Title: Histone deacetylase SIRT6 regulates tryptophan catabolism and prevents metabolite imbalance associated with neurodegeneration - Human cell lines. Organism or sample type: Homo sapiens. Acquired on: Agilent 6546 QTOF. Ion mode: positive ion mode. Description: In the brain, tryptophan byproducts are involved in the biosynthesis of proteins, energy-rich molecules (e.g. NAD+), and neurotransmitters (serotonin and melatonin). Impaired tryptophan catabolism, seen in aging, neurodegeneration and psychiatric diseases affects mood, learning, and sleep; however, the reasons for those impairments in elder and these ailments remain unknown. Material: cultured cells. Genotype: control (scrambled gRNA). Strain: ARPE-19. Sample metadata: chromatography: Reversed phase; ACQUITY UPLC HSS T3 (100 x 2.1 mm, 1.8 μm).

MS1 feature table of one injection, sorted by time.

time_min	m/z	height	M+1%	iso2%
17.77	521.455	2.0e4	47	-
17.79	280.091	5.2e4	-	-
17.79	182.961	5.0e4	16	-
17.81	258.109	6.4e4	-	-
17.81	100.112	5.9e4	-	-
17.81	265.111	4.2e4	-	-
17.81	158.165	2.2e4	-	-
17.81	175.119	1.9e4	-	-
17.83	131.118	3.1e4	-	-
17.83	846.475	1.9e4	56	50
17.85	939.448	2.8e4	68	-
17.85	863.419	2.2e4	55	55
17.85	433.213	1.8e4	-	-
17.87	380.208	6.0e4	24	39
17.87	423.742	4.7e4	51	-
17.87	211.946	3.4e4	-	-
17.87	432.213	3.3e4	45	-
17.87	938.457	2.8e4	104	-
17.87	424.741	2.2e4	56	-
17.87	223.996	2.2e4	-	-
17.89	113.016	1.5e5	-	-
17.89	291.889	1.3e5	10	81
17.89	98.961	1.2e5	-	-
17.89	801.903	1.1e5	86	-
17.89	101.964	1.0e5	-	-
17.89	332.915	8.9e4	13	82
17.89	174.956	7.5e4	-	-
17.89	71.990	7.5e4	-	-
17.89	226.011	7.0e4	13	38
17.89	74.530	6.5e4	-	-
17.89	74.032	6.2e4	-	-
17.89	126.960	6.2e4	-	-
17.89	53.018	5.2e4	-	-
17.89	100.956	4.8e4	-	-
17.89	202.996	4.6e4	-	-
17.89	144.990	4.3e4	-	-
17.89	295.881	3.8e4	-	-
17.89	147.952	3.8e4	-	-
17.89	94.045	3.6e4	-	-
17.89	144.957	3.6e4	-	-
17.89	71.492	2.8e4	-	-
17.89	324.882	2.6e4	-	-
17.89	322.887	2.6e4	-	-
17.89	139.987	2.5e4	-	-
17.89	70.494	2.5e4	-	-
17.89	257.939	2.5e4	-	-
17.89	336.907	2.4e4	-	-
17.89	115.964	2.2e4	-	-
17.89	169.045	2.1e4	-	-
17.89	444.255	2.1e4	54	-
17.89	843.879	2.0e4	90	-
17.89	103.962	1.9e4	-	-
17.89	204.991	1.8e4	-	-
17.91	124.964	1.6e5	-	-
17.91	93.503	1.4e5	-	-
17.91	112.519	1.3e5	-	-
17.91	138.980	6.3e4	-	-
17.91	176.952	5.1e4	-	-
17.91	284.910	4.4e4	25	44
17.91	93.005	4.4e4	-	-
17.91	126.967	4.0e4	-	-
17.91	114.016	3.9e4	-	-
17.91	99.512	2.3e4	-	-
17.91	72.990	2.1e4	-	-
17.91	534.938	2.0e4	100	-
17.93	288.892	2.9e4	-	-
17.93	952.462	2.8e4	102	-
17.93	273.916	2.1e4	-	-
17.93	256.915	1.9e4	-	-
17.95	140.961	1.6e5	4	-
17.95	110.008	1.3e5	-	-
17.95	544.282	3.3e4	95	-
17.98	195.993	8.6e4	16	-
17.98	82.022	8.1e4	-	-
17.98	102.034	7.9e4	-	-
17.98	154.967	4.9e4	-	-
17.98	109.521	4.3e4	-	-
17.98	84.959	3.8e4	-	-
17.98	83.517	2.9e4	-	-
17.98	68.495	2.9e4	-	-
17.98	130.521	1.9e4	-	-
17.98	414.755	1.8e4	50	-
17.98	800.405	1.7e4	94	-
18.00	806.933	7.0e4	82	-
18.00	87.509	4.5e4	-	-
18.00	947.451	4.2e4	93	-
18.00	171.959	4.0e4	-	-
18.00	792.917	3.8e4	87	-
18.00	814.420	3.6e4	91	-
18.00	110.509	1.9e4	-	-
18.02	924.501	2.4e4	102	-
18.04	184.073	8.7e4	-	-
18.04	140.068	7.4e4	-	-
18.04	722.413	2.5e4	84	-
18.04	939.466	1.8e4	-	-
18.06	787.959	1.2e5	85	-
18.06	948.952	2.5e4	70	-
18.06	524.370	2.3e4	32	-
18.06	970.982	1.8e4	97	-
18.08	366.139	1.2e5	18	-
18.08	773.944	5.4e4	89	-
18.08	890.654	3.4e4	57	24
18.08	704.691	2.7e4	-	-
18.08	745.249	2.0e4	-	-
18.08	631.970	1.8e4	51	-
18.10	980.994	7.0e4	102	-
18.10	879.455	1.9e4	83	-
18.12	654.332	3.0e4	105	-
18.12	152.477	2.7e4	33	-
18.12	116.524	1.8e4	-	-
18.14	96.011	3.7e4	-	-
18.14	930.481	2.8e4	98	-
18.14	454.154	2.5e4	-	-
18.14	918.685	2.5e4	-	-
18.14	181.977	2.2e4	-	-
18.16	149.988	9.3e4	-	-
18.16	140.951	5.1e4	-	-
18.16	348.069	4.3e4	-	-
18.16	613.330	2.4e4	109	-
18.18	919.491	7.8e4	97	-
18.18	292.102	5.1e4	-	-
18.18	704.356	2.5e4	-	-
18.18	946.451	1.9e4	98	-
18.20	884.738	2.7e4	-	-
18.20	705.025	2.0e4	-	-
18.23	933.506	3.2e4	88	-
18.27	885.073	3.3e4	95	-
18.27	917.067	2.0e4	84	-
18.29	60.050	1.7e4	-	-
18.29	613.999	1.7e4	-	-
18.33	885.742	1.9e4	-	-
18.35	165.983	2.0e4	-	-
18.37	925.741	2.5e4	134	-
18.39	763.679	3.9e4	-	-
18.39	758.013	2.5e4	106	-
18.41	172.956	7.8e4	-	-
18.41	174.954	3.6e4	-	-
18.41	764.014	2.3e4	-	-
18.41	131.929	1.7e4	-	-
18.46	763.345	3.4e4	36	-
18.48	241.883	4.1e4	18	-
18.50	282.910	8.1e4	20	-
18.66	870.178	2.5e4	-	-
18.69	90.055	2.0e4	-	-
18.73	870.035	2.7e4	-	-
18.73	869.749	2.1e4	-	-
18.73	870.321	2.0e4	-	-
18.75	869.892	2.4e4	-	-
18.77	77.015	1.8e4	-	-
18.81	97.529	1.8e4	-	-
18.85	199.029	4.1e4	-	-
19.02	261.490	1.8e4	25	-
19.12	141.966	3.6e4	-	-
19.19	109.943	4.5e4	-	-
19.23	181.988	4.8e4	-	-
19.23	200.994	4.2e4	-	-
19.23	109.022	3.8e4	-	-
19.25	118.094	3.2e4	-	-
19.27	287.888	7.4e4	-	-
19.27	98.512	3.0e4	-	-
19.29	180.989	9.6e4	-	-
19.29	328.914	2.0e4	18	19
19.31	97.968	7.6e4	-	-
19.31	139.963	6.3e4	-	-
19.31	304.891	2.4e4	-	-
19.33	172.956	1.1e5	-	-
19.33	110.521	6.1e4	-	-
19.33	113.963	4.1e4	-	-
19.33	140.961	3.8e4	-	-
19.35	153.982	4.5e4	-	-
19.35	174.953	4.1e4	-	-
19.35	131.929	2.7e4	-	-
19.37	81.937	7.8e4	-	-
19.42	112.956	5.2e4	-	-
19.44	127.457	2.6e4	-	-
19.44	349.447	2.0e4	-	-
19.46	72.937	2.8e4	-	-
19.48	147.970	5.2e4	-	-
19.48	328.433	2.8e4	-	-
19.56	351.435	4.5e4	28	-
19.65	348.946	7.8e4	-	-
19.65	350.932	3.3e4	-	-
19.67	357.447	2.7e4	14	-
19.71	371.949	2.4e4	30	-
19.73	117.934	2.8e4	-	-
19.77	336.935	2.0e4	-	-
